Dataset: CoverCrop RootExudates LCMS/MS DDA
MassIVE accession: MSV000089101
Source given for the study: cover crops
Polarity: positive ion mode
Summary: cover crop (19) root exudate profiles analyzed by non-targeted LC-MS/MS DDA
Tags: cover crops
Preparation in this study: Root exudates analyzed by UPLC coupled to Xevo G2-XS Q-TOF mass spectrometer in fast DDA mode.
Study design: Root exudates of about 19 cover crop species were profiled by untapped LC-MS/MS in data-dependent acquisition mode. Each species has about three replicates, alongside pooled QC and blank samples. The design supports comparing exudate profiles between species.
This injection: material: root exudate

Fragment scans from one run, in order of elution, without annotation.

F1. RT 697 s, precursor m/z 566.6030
strong (>30%): 112.1198 259.1289 327.2054 361.1147 371.2387 388.1388 445.1189 489.2125 525.2504 527.3383

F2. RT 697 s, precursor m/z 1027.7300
strong (>30%): 128.0742 1027.7437
medium (5-30%): 367.2265 628.8662 678.2192 780.3633 811.0534 935.4650 944.9520 963.3255

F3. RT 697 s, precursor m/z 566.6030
strong (>30%): 171.1424 184.8757 305.1384 315.1740 340.1118 353.2577 416.2104 527.2844 535.2519 549.3668

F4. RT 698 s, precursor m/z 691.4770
strong (>30%): 221.1509 226.9531 401.1560 466.6867 510.4193 575.1752 579.2792 644.9180 652.3895 691.4808

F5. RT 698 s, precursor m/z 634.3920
strong (>30%): 160.0765 173.1402 294.1758 305.1467 542.1747
medium (5-30%): 133.0931 343.1060 372.2447 492.0985 567.3318

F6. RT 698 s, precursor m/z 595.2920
strong (>30%): 160.0735 160.0834
medium (5-30%): 128.0497 145.0531 162.0912 257.1045 257.1246 273.1094 319.1567 538.3207

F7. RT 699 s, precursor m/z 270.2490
strong (>30%): 141.9823 157.0958 157.9967 173.1232 217.1848 241.0913 242.1089 255.0886 256.0993 256.1261

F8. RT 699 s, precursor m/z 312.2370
strong (>30%): 130.0730 185.1162 198.1374 226.1658 240.1861 254.1899 268.2244 312.2412
medium (5-30%): 170.0888 184.1161

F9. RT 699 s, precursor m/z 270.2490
strong (>30%): 213.0676 241.0912 255.1061
medium (5-30%): 128.0640 159.1067 185.1329 186.1286 186.2305 210.1306 241.1031

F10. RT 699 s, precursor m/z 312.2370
strong (>30%): 199.0657 213.1575 281.1587 295.2358 312.2330
medium (5-30%): 152.0489 173.1127 213.1661 254.1921 267.1887

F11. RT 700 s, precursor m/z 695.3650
strong (>30%): 233.1581 452.6596 463.5029 575.3394 631.8863 635.3522
medium (5-30%): 385.2544 564.2829 607.2131 665.1860

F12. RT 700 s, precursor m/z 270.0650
strong (>30%): 216.0892 241.0933 242.1019 255.1039 255.1140 256.1195
medium (5-30%): 227.0828 237.1588 240.0830 255.0853

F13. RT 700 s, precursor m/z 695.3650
strong (>30%): 695.3746
medium (5-30%): 130.0714 160.0719 502.2987 603.3972 672.9282
weak (<5%): 203.1431 368.1476 387.0580 633.2328

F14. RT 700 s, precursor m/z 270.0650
strong (>30%): 199.1063 241.0869 241.0990 242.1102 255.1009 255.1142
medium (5-30%): 228.0871 237.1527 243.1009 256.1070

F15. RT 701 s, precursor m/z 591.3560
strong (>30%): 151.0714 160.0770 166.0679 233.0074 283.1069 411.7456 529.1853 529.2067 530.2142 551.2876

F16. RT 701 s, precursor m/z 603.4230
strong (>30%): 160.0749 265.1153 327.2103 381.2033 497.5649 559.3969 564.7778 574.1712 585.3168 599.3223

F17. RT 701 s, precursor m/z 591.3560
strong (>30%): 133.1032 181.0160 284.2735 351.0891 420.2280 450.9987 482.2500 499.2043 528.2156 529.1968

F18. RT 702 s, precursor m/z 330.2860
strong (>30%): 148.0642 227.0730 227.1737 230.9577 257.1274 275.1173 286.1010 287.2516 303.0720 316.2129

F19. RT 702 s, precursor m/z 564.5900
strong (>30%): 99.0868 180.1074 400.9518 410.4117 430.2906 437.3031 441.7910 441.8139 442.8183 541.3128

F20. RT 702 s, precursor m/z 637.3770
strong (>30%): 160.0746 637.3825
medium (5-30%): 240.1981 255.2323 281.2494 283.2652 289.2147 477.2406 491.3173 543.2354

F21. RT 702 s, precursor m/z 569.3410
strong (>30%): 209.1406 265.0238 270.8056 291.1965 299.1848 322.9748 359.2168 443.1734 485.2488 507.3057

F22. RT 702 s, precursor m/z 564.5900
strong (>30%): 121.1069 213.1855 312.2696 324.1291 389.1174 441.8037 443.1378 474.2728 524.8483 542.2947

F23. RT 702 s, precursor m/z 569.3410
strong (>30%): 569.3471
medium (5-30%): 193.1288 243.1050 301.1504 351.1893 376.1733 427.2177 507.2736 528.3868 552.4412

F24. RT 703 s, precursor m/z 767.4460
strong (>30%): 767.4556
medium (5-30%): 112.0900 200.1276 298.1609 444.1558 638.3130
weak (<5%): 111.0789 442.8889 602.2394 629.6764

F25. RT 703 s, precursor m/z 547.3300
strong (>30%): 123.9448 130.0668 270.1112 405.1819 412.9695 419.3163 454.9897 487.2992 502.1994 511.3076

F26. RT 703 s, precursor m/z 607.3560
strong (>30%): 255.2355 258.1523 278.1953 308.1583 400.1123 467.1757 499.4400 548.3345 576.2479 594.3783

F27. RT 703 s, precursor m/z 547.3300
strong (>30%): 111.1206 117.0979 205.0918 259.2465 303.1475 312.0721 344.1609 422.9970 455.9285 469.3327

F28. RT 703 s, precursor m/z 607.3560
strong (>30%): 59.0548 160.0773 185.1372 281.2394 389.2653 396.1089 471.2014 498.2276 523.3635 588.9592

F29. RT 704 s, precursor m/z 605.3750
strong (>30%): 605.3798
medium (5-30%): 145.0533 318.1166 325.1945 404.0247 437.2169 546.2246 576.3760 576.8951 581.4355

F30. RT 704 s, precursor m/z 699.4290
strong (>30%): 699.4293
medium (5-30%): 130.0662 156.0671 160.0744 230.0934 381.1381 526.6340 573.1971 587.7324 668.2825

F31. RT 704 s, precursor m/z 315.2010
strong (>30%): 117.0700 131.0903 133.1031 159.1131 173.1333
medium (5-30%): 109.1003 129.0445 131.0807 159.1206 246.2296

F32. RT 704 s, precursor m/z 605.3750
strong (>30%): 111.1244 168.0454 289.7744 462.2294 475.3551 544.2512 579.3854 585.6742 587.4816 591.3545

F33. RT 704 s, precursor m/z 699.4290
strong (>30%): 259.1225 350.1449 372.1690 381.3224 413.0223 477.2247 552.3579 555.2659 570.2347 659.3304

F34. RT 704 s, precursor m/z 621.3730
strong (>30%): 160.0702 160.0795 176.0790 320.2480 343.1129 372.1548 443.2177
medium (5-30%): 216.1072 242.2190 435.1517

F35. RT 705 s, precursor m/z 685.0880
strong (>30%): 685.0945
medium (5-30%): 160.0905 217.1075 243.0949 348.7566 451.1433 622.3859 623.3529 654.9818 668.2754

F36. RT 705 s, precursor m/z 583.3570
strong (>30%): 129.0259 133.0907 160.0780 315.1378 379.0033 480.3476 554.3316 566.3891 583.3515
medium (5-30%): 175.1140

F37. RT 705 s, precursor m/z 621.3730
strong (>30%): 101.0603 316.1454 421.0370 465.2697 468.2102 525.3464 529.2168 556.0350 564.3347 579.3740

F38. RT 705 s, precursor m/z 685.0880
strong (>30%): 128.0531 160.0746 422.2526 545.4489 623.2665 624.2517 627.3408 627.8188 685.0802
medium (5-30%): 244.1669

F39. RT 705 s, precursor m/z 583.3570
strong (>30%): 583.3624
medium (5-30%): 273.2734 314.1907 371.2333 391.2263 411.2995 423.3323 462.2358 470.3409 538.2078

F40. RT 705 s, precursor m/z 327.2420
strong (>30%): 67.0550 95.0856 197.0965 269.2248 285.2986 286.2972 286.3210 327.2420
medium (5-30%): 204.9826 258.1775

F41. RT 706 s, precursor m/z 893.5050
strong (>30%): 893.5048
weak (<5%): 133.0885 137.0956 161.0897 389.0485 579.1808 694.4520 812.9937 834.3390 877.8180

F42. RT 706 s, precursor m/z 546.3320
strong (>30%): 241.0140 266.1545 285.1495 291.1361 327.0217 352.2074 401.3658 409.1357 444.2341 462.1472

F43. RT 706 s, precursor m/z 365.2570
strong (>30%): 95.0842 95.0913 146.0587 162.0280 179.1814 222.2283 241.1653 260.2433 263.1368 305.1350

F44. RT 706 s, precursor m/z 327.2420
strong (>30%): 286.3060
medium (5-30%): 67.0572 81.0702 83.0859 131.0963 161.0347 200.8754 238.1383 285.3002 285.3098

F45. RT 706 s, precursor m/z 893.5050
strong (>30%): 107.0911 205.0872 461.1463 516.3126 592.2606 670.4139 780.3828 837.5467 863.3046 873.4507

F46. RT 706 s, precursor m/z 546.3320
strong (>30%): 59.0538 117.0345 133.0988 142.0779 282.8402 306.1650 371.1430 423.1854 429.1980 546.3286

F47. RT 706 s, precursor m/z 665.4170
strong (>30%): 665.4205
medium (5-30%): 167.0441 189.1635 217.1857 284.0967 304.9989 543.2347 624.4681
weak (<5%): 310.2777 360.2678

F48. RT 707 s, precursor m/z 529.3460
strong (>30%): 130.0720 143.0698 156.1203 161.0814 215.1552 312.2147 318.2592 359.0066 471.3617 488.2876

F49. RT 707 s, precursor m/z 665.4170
strong (>30%): 665.4258
medium (5-30%): 346.0545 369.1320 373.2192 388.3050 464.6880 497.2182 510.8874 569.2461 651.3052

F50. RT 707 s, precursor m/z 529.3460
strong (>30%): 130.0677 247.1609 301.1731 357.2511 382.1403 384.9952 463.2647 469.2928 483.3935 498.2174

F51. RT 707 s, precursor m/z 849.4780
strong (>30%): 849.4788
weak (<5%): 189.1470 454.1451 555.3863 558.4026 589.4807 748.4061 787.2516 800.6111 827.8007

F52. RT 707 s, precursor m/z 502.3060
strong (>30%): 145.0323 160.0750 225.0147 262.1625 323.1711 342.2056 404.2778 432.1920 449.2434 484.3478

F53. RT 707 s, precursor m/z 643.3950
strong (>30%): 90.0697 178.0820 367.2255 416.1833 446.2643 450.1392 464.2395 584.9248 602.3659 625.2750

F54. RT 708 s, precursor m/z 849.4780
strong (>30%): 849.4781
medium (5-30%): 160.0868 724.3734 820.3255
weak (<5%): 690.3021 724.6819 787.2873 797.9156 818.3245 822.5263

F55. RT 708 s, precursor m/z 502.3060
strong (>30%): 209.9952 247.1273 277.1514 277.1637 295.1678 295.1815 441.1766 483.1734
medium (5-30%): 220.0701 481.8225

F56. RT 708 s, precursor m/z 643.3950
strong (>30%): 160.0761 643.3955
medium (5-30%): 117.0657 139.0846 181.1076 293.1854 348.3150 402.2052 424.1772 507.3474

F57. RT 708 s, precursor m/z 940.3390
strong (>30%): 160.0778 491.1560 940.3451
medium (5-30%): 492.1471 492.1690 652.2510 652.2744 653.2734 677.2651 750.2314

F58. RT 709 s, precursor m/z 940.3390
strong (>30%): 160.0756 491.1546 940.3309
medium (5-30%): 128.0522 446.3430 492.1609 620.2000 652.2357 749.2433 750.2466

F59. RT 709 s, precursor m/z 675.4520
strong (>30%): 160.0860 243.0902 308.0439 490.6932 496.8872 613.2928 615.3896 633.3600 647.7200 658.4130

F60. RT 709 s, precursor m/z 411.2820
strong (>30%): 371.2418
medium (5-30%): 93.0736 107.0931 130.0755 212.1459 299.1503 338.3459 350.1638 366.2075 377.3035
